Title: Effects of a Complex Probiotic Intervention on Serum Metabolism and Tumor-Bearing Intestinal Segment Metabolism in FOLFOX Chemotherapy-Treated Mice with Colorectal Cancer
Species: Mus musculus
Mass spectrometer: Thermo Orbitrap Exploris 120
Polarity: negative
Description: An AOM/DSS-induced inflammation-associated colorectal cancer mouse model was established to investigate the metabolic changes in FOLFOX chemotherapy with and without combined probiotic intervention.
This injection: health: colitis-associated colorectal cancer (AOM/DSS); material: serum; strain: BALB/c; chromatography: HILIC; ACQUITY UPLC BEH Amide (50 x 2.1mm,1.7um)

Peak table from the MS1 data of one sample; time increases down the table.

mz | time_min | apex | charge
535.398 | 0.61 | 7.4e5 | -
150.063 | 0.61 | 6.5e5 | -
240.159 | 0.61 | 6.0e5 | -
145.086 | 0.61 | 5.0e5 | -
80.503 | 0.61 | 3.0e5 | -
799.557 | 0.62 | 1.0e6 | -
91.066 | 0.62 | 8.7e5 | -
343.102 | 0.62 | 6.6e5 | -
626.858 | 0.62 | 5.5e5 | -
204.145 | 0.62 | 3.2e5 | -
796.545 | 0.63 | 3.5e5 | -
88.175 | 0.63 | 3.2e5 | -
142.060 | 0.64 | 1.4e6 | -
228.159 | 0.64 | 1.2e6 | -
904.588 | 0.64 | 1.2e6 | 1
151.039 | 0.64 | 1.1e6 | -
501.299 | 0.64 | 1.1e6 | -
80.951 | 0.64 | 1.1e6 | -
252.159 | 0.64 | 1.0e6 | -
166.050 | 0.64 | 9.2e5 | -
712.525 | 0.64 | 7.5e5 | -
944.583 | 0.64 | 7.2e5 | -
145.050 | 0.64 | 6.9e5 | -
239.128 | 0.64 | 6.5e5 | -
397.330 | 0.64 | 6.4e5 | -
934.643 | 0.64 | 6.0e5 | -
902.568 | 0.64 | 5.9e5 | -
672.495 | 0.64 | 5.8e5 | -
85.171 | 0.64 | 5.8e5 | -
163.025 | 0.64 | 5.2e5 | -
84.066 | 0.64 | 4.8e5 | -
684.493 | 0.64 | 4.6e5 | -
77.612 | 0.64 | 4.6e5 | -
81.062 | 0.64 | 4.6e5 | -
549.450 | 0.64 | 4.3e5 | -
125.035 | 0.64 | 4.2e5 | -
710.510 | 0.64 | 4.0e5 | -
183.102 | 0.64 | 3.9e5 | -
248.128 | 0.64 | 3.9e5 | -
836.646 | 0.64 | 3.4e5 | -
162.022 | 0.64 | 3.3e5 | -
493.387 | 0.64 | 2.9e5 | -
84.723 | 0.64 | 2.9e5 | -
250.144 | 0.64 | 2.8e5 | -
465.356 | 0.64 | 2.7e5 | -
784.619 | 0.65 | 1.7e6 | 1
860.563 | 0.65 | 1.6e6 | 1
331.190 | 0.65 | 1.4e6 | 1
188.071 | 0.65 | 1.4e6 | -
303.232 | 0.65 | 1.4e6 | -
253.216 | 0.65 | 1.4e6 | -
82.504 | 0.65 | 1.4e6 | -
770.566 | 0.65 | 1.3e6 | 1
283.190 | 0.65 | 1.3e6 | -
329.232 | 0.65 | 1.3e6 | 1
351.216 | 0.65 | 1.2e6 | -
878.576 | 0.65 | 1.2e6 | -
810.632 | 0.65 | 1.2e6 | 1
335.221 | 0.65 | 1.1e6 | -
266.138 | 0.65 | 1.0e6 | -
892.553 | 0.65 | 9.5e5 | -
359.185 | 0.65 | 9.1e5 | -
876.555 | 0.65 | 9.0e5 | -
327.231 | 0.65 | 8.6e5 | -
287.007 | 0.65 | 8.2e5 | -
107.050 | 0.65 | 7.9e5 | -
859.531 | 0.65 | 7.8e5 | -
512.268 | 0.65 | 7.8e5 | -
161.998 | 0.65 | 7.5e5 | -
175.024 | 0.65 | 7.4e5 | -
88.064 | 0.65 | 6.3e5 | -
79.390 | 0.65 | 6.0e5 | -
593.476 | 0.65 | 6.0e5 | -
299.221 | 0.65 | 5.7e5 | -
325.183 | 0.65 | 5.7e5 | -
690.504 | 0.65 | 5.4e5 | -
140.986 | 0.65 | 5.2e5 | -
772.578 | 0.65 | 5.1e5 | -
90.950 | 0.65 | 4.9e5 | -
855.499 | 0.65 | 4.8e5 | -
517.388 | 0.65 | 4.8e5 | -
199.133 | 0.65 | 4.7e5 | -
520.406 | 0.65 | 4.6e5 | -
537.414 | 0.65 | 4.4e5 | -
880.587 | 0.65 | 4.3e5 | -
237.112 | 0.65 | 4.3e5 | -
86.024 | 0.65 | 4.0e5 | -
551.466 | 0.65 | 3.9e5 | -
234.063 | 0.65 | 3.8e5 | -
157.123 | 0.65 | 3.8e5 | -
130.087 | 0.65 | 3.5e5 | -
973.645 | 0.65 | 3.5e5 | -
116.071 | 0.65 | 3.3e5 | -
98.024 | 0.65 | 3.3e5 | -
212.001 | 0.65 | 2.9e5 | -
520.245 | 0.65 | 2.4e5 | -
349.149 | 0.66 | 1.6e6 | -
349.237 | 0.66 | 1.1e6 | -
157.086 | 0.66 | 1.0e6 | -
147.044 | 0.66 | 8.5e5 | -
